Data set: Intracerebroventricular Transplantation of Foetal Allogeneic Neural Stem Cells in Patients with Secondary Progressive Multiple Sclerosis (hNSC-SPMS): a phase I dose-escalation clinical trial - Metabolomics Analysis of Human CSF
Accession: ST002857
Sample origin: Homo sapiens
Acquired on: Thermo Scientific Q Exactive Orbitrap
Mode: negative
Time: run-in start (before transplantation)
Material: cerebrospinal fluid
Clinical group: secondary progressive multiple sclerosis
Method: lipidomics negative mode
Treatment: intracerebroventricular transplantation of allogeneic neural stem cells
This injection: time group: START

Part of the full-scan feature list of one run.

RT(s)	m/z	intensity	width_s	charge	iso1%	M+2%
3	282.183	8.9e3	7	-	-	-
4	256.130	7.3e3	3	-	-	-
4	291.183	7.0e3	5	-	-	-
4	198.941	7.9e3	5	-	-	-
5	179.859	6.5e3	2	-	-	-
5	263.141	9.5e3	7	-	-	-
5	216.089	8.1e3	5	-	-	-
5	315.183	6.9e3	5	-	-	-
5	297.182	6.5e3	2	-	-	-
6	281.187	7.9e3	4	-	-	-
6	320.198	8.1e3	7	-	-	-
6	267.147	7.8e3	3	-	-	-
6	196.117	7.1e3	4	-	-	-
6	314.163	7.0e3	3	-	-	-
7	226.156	7.9e3	5	-	-	-
7	237.993	8.2e3	3	-	-	-
7	426.023	8.1e3	3	-	-	-
7	290.162	7.6e3	4	-	-	-
7	216.078	6.5e3	3	-	-	-
8	237.144	8.9e3	4	-	-	-
8	207.077	8.8e3	4	-	-	-
8	226.109	7.7e3	2	-	-	-
8	203.119	7.5e3	5	-	-	-
8	229.156	7.1e3	3	-	-	-
8	299.152	9.3e3	3	-	-	-
8	228.089	6.6e3	3	-	-	-
9	274.131	9.0e3	7	-	-	-
9	246.136	8.9e3	5	-	-	-
14	554.718	1.3e5	8	-	-	-
14	474.996	1.1e5	9	-	-	-
14	286.772	9.8e4	6	-	-	-
16	632.643	1.2e5	5	-	-	-
16	690.602	1.2e5	5	-	-	-
16	436.802	1.2e5	6	-	-	-
16	606.602	1.1e5	5	-	-	-
16	570.690	1.1e5	5	-	-	-
16	666.557	1.1e5	5	-	-	-
16	320.884	1.1e5	6	-	-	-
16	714.646	1.1e5	5	-	-	-
16	490.684	1.1e5	6	-	-	-
